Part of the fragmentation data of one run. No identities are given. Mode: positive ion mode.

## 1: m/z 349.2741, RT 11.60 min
129.1028:100 105.0459:76 280.2954:67 334.7724:58 226.9512:55 347.1773:48

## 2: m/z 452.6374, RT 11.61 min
382.2923:100 450.2065:78 226.9482:56 259.0353:56 449.3645:56 399.9714:55 370.8253:53 373.1623:53 395.3648:49 252.9708:48 318.9919:48 384.1580:48 242.2889:47 450.3758:45 187.0352:44 450.4688:43 268.2979:42 201.1027:41

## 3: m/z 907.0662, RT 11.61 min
226.9507:100 702.8677:32 770.8563:26 634.8751:25 904.5411:21 362.9280:20 556.8598:18 498.9034:17 430.9117:15 903.5630:10 469.9315:10 636.4243:10 732.9802:10 625.2004:9 838.9557:9 853.0651:9 180.9573:9 903.6317:9

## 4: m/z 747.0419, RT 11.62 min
460.3972:100 709.3798:93 658.5374:67 744.6140:65 657.5416:62 670.5807:58 472.9055:53 710.3828:50 743.5790:35 243.9387:34 672.5568:33 744.8394:29 731.6288:28 336.9420:27 365.2219:27 232.9129:26 711.3788:26 371.1587:25

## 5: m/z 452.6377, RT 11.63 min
450.2279:100 256.3090:98 261.0287:69 369.7071:57 417.3342:54 381.3279:51 282.9733:46 189.1171:45 254.2860:45 325.1621:45 385.1743:45 259.0288:44 400.4329:43 430.9134:43 216.9180:42 376.1701:41 366.9767:40 310.3552:39

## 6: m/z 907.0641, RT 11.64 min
226.9495:100 770.8439:42 634.8810:40 362.9270:25 838.8649:22 702.8689:22 498.8975:21 904.5798:15 904.7681:15 301.2117:13 577.2897:13 158.9619:13 430.9157:11 242.9172:11 143.1784:10 328.8104:10 294.9403:10 294.9938:10

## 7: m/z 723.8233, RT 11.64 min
685.4354:100 686.4373:78 487.4125:72 486.4129:63 719.5891:47 720.6041:46 632.5315:39 721.5384:36 721.4685:31 720.8260:29 473.3333:28 645.5564:26 472.4097:26 633.5322:26 460.3949:24 458.3820:23 175.0061:22 721.6102:20

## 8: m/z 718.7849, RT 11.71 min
631.5245:100 715.5612:63 644.5595:43 716.5585:38 632.5314:31 486.4142:19 459.3149:14 645.5641:14 226.9521:13 716.7958:12 430.9095:9 460.3243:9 158.9613:8 633.5331:7 482.5331:6 487.4142:6 498.9048:6 115.1120:6

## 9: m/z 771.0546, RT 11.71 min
226.9512:100 498.9010:37 158.9641:30 362.9279:29 634.8746:27 430.9152:24 566.8874:21 499.8985:15 768.6223:13 567.8931:12 702.8688:11 669.5945:10 681.5342:10 295.9453:10 685.5568:9 125.1058:9 400.1474:8 637.4231:8

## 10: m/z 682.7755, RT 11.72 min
446.3843:100 680.6190:93 680.4582:91 679.4500:86 226.9517:78 399.2972:70 447.3813:65 551.3764:61 507.3017:53 613.3491:52 441.2480:51 287.1262:50 274.9222:49 668.4726:49 401.3064:48 410.8087:48 642.9881:48 315.2509:47

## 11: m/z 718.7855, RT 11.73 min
631.5270:100 715.5591:83 644.5579:66 486.4151:47 716.5597:45 632.5305:38 226.9498:19 716.8002:19 645.5624:17 459.3121:15 144.0985:15 158.9626:14 651.4361:13 633.5370:12 430.9129:12 487.4151:10 650.4465:10 460.4041:8

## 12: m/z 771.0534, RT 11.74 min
226.9506:100 158.9612:37 430.9148:34 498.8965:30 294.9375:25 566.8907:18 362.9278:15 499.8979:11 567.9016:11 702.4813:11 769.4897:11 704.6451:10 431.9124:9 87.9524:9 129.9884:9 705.6014:9 351.1915:9 685.6341:9

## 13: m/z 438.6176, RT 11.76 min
371.1645:100 301.1771:74 436.3577:58 424.3917:54 287.1119:52 436.5032:49 255.2289:48 406.3312:47 158.9625:44 370.2084:44 380.1631:43 226.9583:42 214.2466:41 304.9006:40 372.1650:40 389.8412:40 265.1295:37 397.2024:37

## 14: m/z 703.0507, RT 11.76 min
226.9517:100 430.9103:63 699.4852:41 158.9626:37 698.9794:33 362.9204:32 431.9167:19 701.3959:14 498.9036:14 699.6196:14 463.3957:12 700.9787:9 289.0114:9 394.2773:9 700.5193:9 125.9324:9 385.1841:9 667.4063:9

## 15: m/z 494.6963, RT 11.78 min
226.9502:100 362.9258:33 453.3302:27 294.9337:22 158.9623:17 430.9148:12 242.2834:11 453.7791:8 254.2793:8 306.1456:7 283.1808:7 453.3980:7 226.2561:7 471.8018:7 272.2944:6 214.0556:6 442.5265:6 453.8277:6

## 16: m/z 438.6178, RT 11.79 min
301.1755:100 316.0737:77 398.2022:55 242.2880:52 149.0222:48 349.2323:48 370.2275:48 323.2489:46 373.1736:45 431.7273:45 363.1673:44 222.2367:43 399.2034:43 436.9605:41 371.1566:39

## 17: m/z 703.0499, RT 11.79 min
430.9111:100 226.9499:96 498.8988:48 158.9648:44 362.9257:32 699.9956:26 699.4808:24 445.3118:20 698.9900:20 566.8930:16 699.6187:15 294.9372:13 617.5129:12 631.5667:12 159.9666:12 700.5945:12 701.4025:12 634.4095:11

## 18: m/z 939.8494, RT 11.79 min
226.9483:100 362.9225:67 634.8862:52 702.8757:36 659.3467:35 158.9645:27 522.6046:25 661.3698:22 937.8137:22 523.5961:22 294.9355:22 430.9171:20 498.9013:20 708.3512:20 903.6489:19 937.5204:19 227.9575:18 280.1620:18

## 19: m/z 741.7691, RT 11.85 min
657.5420:100 226.9559:72 671.5880:67 670.5790:63 430.9270:51 452.0422:49 738.6263:47 658.5401:44 243.9455:40 200.9521:39 363.9272:39 504.3930:39 738.5151:39 361.3129:38 628.4000:38 739.5917:38 158.9625:37 431.9148:37

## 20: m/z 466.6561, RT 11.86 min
464.5213:100 464.2846:47 265.9601:39 204.0426:34 155.8069:31 323.9656:31 128.9493:30 329.2335:30 282.8836:28 362.9387:27 463.7875:27 256.2541:25 430.9098:25 226.9522:24 421.3690:24 242.2866:23 312.3255:23 271.3183:23

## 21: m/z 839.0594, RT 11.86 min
226.9513:100 702.8585:42 566.8920:24 430.9159:23 362.9261:23 634.8762:21 227.9535:19 613.4781:19 158.9636:17 498.9023:13 561.1183:13 802.6871:12 837.5469:11 291.1992:11 158.9896:10 519.4556:10 70.0170:10 792.5469:10

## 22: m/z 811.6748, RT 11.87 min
146.1178:100 555.2246:90 583.2498:86 809.5349:75 469.9282:74 808.5435:66 362.9304:62 135.0017:59 538.9307:59 214.1144:58 476.4333:57 809.4446:57 743.5853:56 585.2477:55 270.9957:54 284.8347:53 226.9518:52 366.9090:51

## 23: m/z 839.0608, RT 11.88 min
226.9514:100 702.8631:59 430.9124:38 566.8834:36 362.9294:26 770.8513:24 498.9070:17 294.9384:15 634.8839:15 158.9609:12 227.9560:11 567.8923:10 835.5532:10 821.6987:8 771.8431:8 222.9762:7 564.9039:7 189.1309:7

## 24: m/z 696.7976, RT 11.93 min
460.3997:100 461.4024:35 462.4088:8 162.1101:6 144.1001:5 446.3811:5 311.2925:3 458.3805:3 226.9443:3 463.4059:2 226.9632:2 204.1220:2

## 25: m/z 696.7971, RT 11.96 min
460.3995:100 461.4032:26 462.4046:11 446.3810:7 458.3789:7 226.9526:4 144.1013:4 442.3813:4 486.4144:3 162.1107:2 694.6453:2 142.9382:2 447.3933:2

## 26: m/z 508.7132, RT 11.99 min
505.5135:100 256.2661:63 270.9833:53 155.1091:50 242.2973:42 169.1182:40 257.0949:39 142.0568:38 240.2760:38 443.2425:38 270.3188:38 296.3211:38 440.2942:38 453.7896:38 256.3012:37 304.8990:37 284.2932:36 475.9500:36

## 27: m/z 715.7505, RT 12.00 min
631.5249:100 644.5576:66 632.5292:62 226.9505:32 645.5593:20 362.9209:14 445.3069:11 430.9132:11 645.3343:11 214.1546:9 474.3986:9 122.0992:8 243.9323:8 294.9287:8 379.2286:8 398.3928:8 659.5203:7 496.2912:7

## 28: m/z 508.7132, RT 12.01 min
506.5734:100 240.2394:82 254.2861:66 271.3147:55 449.8487:50 284.2974:44 371.1629:44 395.4325:44 229.2292:43 467.5369:43 112.0520:40 225.2073:40 422.8853:40 471.7929:38 491.4547:38 356.6980:37 296.3251:36 383.0517:36

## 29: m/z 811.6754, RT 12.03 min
583.2492:100 555.2228:54 584.2543:35 146.1174:23 329.0278:23 809.5290:21 226.9479:18 710.5775:13 430.9101:13 745.6048:13 808.7510:12 270.9786:11 362.9213:11 482.3090:11 498.8952:11 744.6050:11 474.4106:10 589.4724:9

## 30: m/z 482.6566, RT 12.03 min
480.5128:100 464.5299:30 268.3011:30 111.1144:29 347.1830:26 480.5889:25 348.7902:24 480.0543:24 480.4529:24 293.2842:24 254.2843:23 281.1522:23 321.2738:23 351.0196:23 371.1701:23 281.0654:22 312.3177:22 162.9398:21

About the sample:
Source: Cyanobacteria
Mass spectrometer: maXis
Preparation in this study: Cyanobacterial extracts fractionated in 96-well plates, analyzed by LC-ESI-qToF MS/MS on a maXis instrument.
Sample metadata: method: LC-ESI-qToF MS/MS, maXis
Dataset: Cyanobacteria
